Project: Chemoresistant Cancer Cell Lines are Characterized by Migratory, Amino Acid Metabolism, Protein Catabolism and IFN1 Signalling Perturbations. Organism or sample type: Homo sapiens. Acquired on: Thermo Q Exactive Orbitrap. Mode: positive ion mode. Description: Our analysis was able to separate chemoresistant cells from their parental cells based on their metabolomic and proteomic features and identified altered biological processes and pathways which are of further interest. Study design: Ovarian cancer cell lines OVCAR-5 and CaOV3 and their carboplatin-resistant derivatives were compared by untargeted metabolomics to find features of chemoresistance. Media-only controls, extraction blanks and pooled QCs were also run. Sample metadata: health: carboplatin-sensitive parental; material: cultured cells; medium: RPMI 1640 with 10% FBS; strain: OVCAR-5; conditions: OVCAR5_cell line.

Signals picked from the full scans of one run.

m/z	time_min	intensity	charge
116.085	12.46	2.2e7	-
116.041	12.46	6.1e6	-
116.057	12.47	1.6e7	-
115.439	12.50	4.3e6	-
116.087	12.53	9.4e6	-
158.093	12.56	6.2e6	-
191.029	12.58	4.0e6	-
233.124	12.62	2.0e7	-
160.133	12.62	1.8e7	1
162.112	12.71	3.7e8	1
146.118	12.71	5.6e7	1
170.092	12.73	3.9e7	1
130.967	12.73	4.1e6	-
146.081	12.80	7.2e6	-
183.085	12.82	1.0e7	-
214.091	12.82	6.4e6	-
236.917	12.83	4.6e6	-
192.108	12.85	7.7e6	-
182.081	12.86	1.0e8	-
144.102	12.86	1.2e7	-
165.055	12.86	1.1e7	-
136.076	12.86	8.7e6	1
173.092	12.86	4.5e6	-
175.058	12.88	2.2e7	1
415.776	12.91	4.7e6	-
175.108	12.93	1.7e7	-
413.778	13.00	7.0e6	-
194.886	13.00	5.3e6	-
166.053	13.23	3.3e7	1
666.132	13.26	5.9e6	-
148.097	13.27	4.7e6	1
104.071	13.46	7.6e6	1
203.053	13.52	1.0e8	1
180.087	13.52	5.5e6	-
234.077	13.53	5.1e7	-
247.140	13.53	3.6e7	1
414.140	13.56	4.2e6	1
664.116	13.61	2.9e7	1
686.097	13.61	8.7e6	1
235.081	13.61	3.8e6	-
233.107	13.61	3.8e6	-
708.080	13.61	3.7e6	1
332.562	13.62	2.1e7	2
123.055	13.65	4.0e6	-
258.155	13.74	7.2e6	-
258.057	13.74	7.0e6	-
258.073	13.77	4.2e6	-
104.107	13.79	4.2e6	-
258.110	13.80	1.4e9	1
280.092	13.80	2.6e8	1
302.074	13.80	1.2e7	1
262.103	13.80	4.6e6	-
184.073	13.82	5.1e6	-
125.000	13.82	5.0e6	-
284.106	13.84	6.8e6	-
205.068	13.88	4.4e7	1
274.935	14.15	8.6e6	-
358.918	14.17	1.2e7	-
968.775	14.17	4.0e6	-
132.066	14.18	2.8e8	1
340.881	14.21	2.1e7	-
570.847	14.21	7.4e6	-
654.829	14.21	5.3e6	-
234.918	14.23	6.5e7	-
548.866	14.23	1.3e7	-
424.864	14.23	7.0e6	-
274.910	14.24	3.4e7	-
296.918	14.24	3.1e7	1
318.900	14.24	3.1e7	1
526.884	14.24	2.3e7	1
380.900	14.24	2.3e7	-
380.874	14.24	1.1e7	-
212.936	14.24	1.1e7	-
694.847	14.24	1.1e7	-
486.867	14.24	9.5e6	-
446.845	14.24	7.9e6	-
862.811	14.24	5.6e6	-
402.882	14.26	1.3e7	1
946.793	14.26	4.4e6	-
442.901	14.27	8.1e6	-
216.022	14.27	4.9e6	-
716.829	14.29	1.1e7	-
800.811	14.29	9.0e6	1
132.118	14.29	8.8e6	-
884.793	14.29	7.7e6	1
632.847	14.30	1.3e7	1
610.865	14.30	1.2e7	1
778.829	14.30	9.4e6	-
1030.777	14.30	4.4e6	-
168.946	14.32	7.1e7	1
132.087	14.32	2.9e7	-
132.085	14.32	2.2e7	-
132.097	14.32	1.5e7	-
252.928	14.32	1.2e7	-
132.058	14.33	2.3e7	-
464.883	14.33	1.2e7	-
132.102	14.33	4.0e6	-
132.069	14.35	2.7e7	-
132.090	14.35	1.8e7	-
134.081	14.35	1.6e7	-
132.037	14.35	1.2e7	-
216.033	14.35	7.2e6	-
323.958	14.35	5.0e6	-
325.956	14.35	4.4e6	-
132.060	14.36	1.9e7	-
154.059	14.36	1.4e7	-
133.074	14.38	3.9e7	1
90.055	14.38	1.6e7	-
176.041	14.38	9.8e6	-
129.957	14.38	4.0e6	-
282.006	14.38	3.7e6	-
114.066	14.39	7.7e6	-
263.146	14.39	6.3e6	-
132.077	14.41	3.7e9	1
606.824	14.41	3.8e6	-
398.840	14.42	5.1e6	-
438.859	14.42	4.0e6	-
690.805	14.42	3.9e6	-
500.860	14.45	6.7e6	-
332.868	14.45	6.2e6	-
294.873	14.45	4.9e6	-
584.841	14.45	3.9e6	-
374.036	14.45	3.9e6	-
292.876	14.47	1.8e7	-
354.876	14.47	7.4e6	-
228.901	14.47	5.3e6	-
352.055	14.47	4.6e6	-
136.048	14.47	3.9e6	-
132.055	14.48	9.5e6	-
330.073	14.48	8.0e6	1
522.842	14.48	4.4e6	-
308.091	14.50	2.8e7	-
120.066	14.50	1.1e7	-
701.493	14.50	9.8e6	1
476.329	14.50	7.5e6	-
129.066	14.51	8.9e7	-
270.894	14.53	8.0e6	-
332.894	14.55	4.1e6	-
475.325	14.56	3.0e7	-
130.069	14.56	4.8e6	-
234.077	14.61	1.1e7	1
156.077	14.62	3.4e7	1
170.092	14.62	3.7e6	-
184.073	14.64	8.3e7	1
90.055	14.64	5.1e7	1
351.250	14.64	3.1e7	2
212.095	14.64	2.2e7	1
203.053	14.64	1.5e7	1
206.055	14.64	9.7e6	1
146.092	14.77	5.9e7	1
196.865	14.80	1.7e7	-
200.859	14.80	5.5e6	-
254.824	14.83	9.7e6	-
374.735	14.83	6.3e6	-
370.741	14.83	4.1e6	-
138.907	14.85	1.7e7	-
256.821	14.85	1.3e7	-
140.904	14.85	1.2e7	-
312.782	14.85	9.4e6	-
372.738	14.85	8.0e6	-
258.818	14.85	6.4e6	-
490.652	14.85	4.4e6	-
488.655	14.85	4.1e6	-
314.779	14.86	1.5e7	-
316.776	14.86	9.6e6	-
430.696	14.86	6.9e6	-
434.691	14.86	3.8e6	-
198.862	14.88	1.7e7	-
432.694	14.88	6.7e6	-
147.076	14.94	1.7e7	1
192.024	14.94	1.2e7	1
329.923	14.94	4.3e6	-
148.060	14.96	1.3e8	1
230.186	14.96	4.0e7	1
130.050	14.96	2.3e7	1
271.965	14.96	1.2e7	-
214.006	14.96	9.7e6	1
176.055	14.96	8.9e6	1
154.087	14.96	6.4e6	-
273.962	14.96	3.7e6	-
198.037	14.97	6.0e6	-
249.983	14.97	5.7e6	-
238.855	15.05	9.9e6	-
296.813	15.08	7.2e6	-
294.816	15.09	5.4e6	-
236.858	15.11	1.1e7	-
90.055	15.12	8.0e6	-
362.785	15.14	4.5e6	-
192.138	15.15	4.8e6	1
104.071	15.17	4.4e6	-
212.043	15.18	5.2e6	-
146.118	15.24	1.3e7	1
130.159	15.26	6.7e6	1
133.061	15.28	5.0e6	-
155.043	15.29	5.4e6	-
306.823	15.31	3.8e6	-
304.826	15.32	1.0e7	-
180.896	15.40	1.0e7	-
397.165	15.40	8.2e6	1
178.899	15.41	1.5e7	-
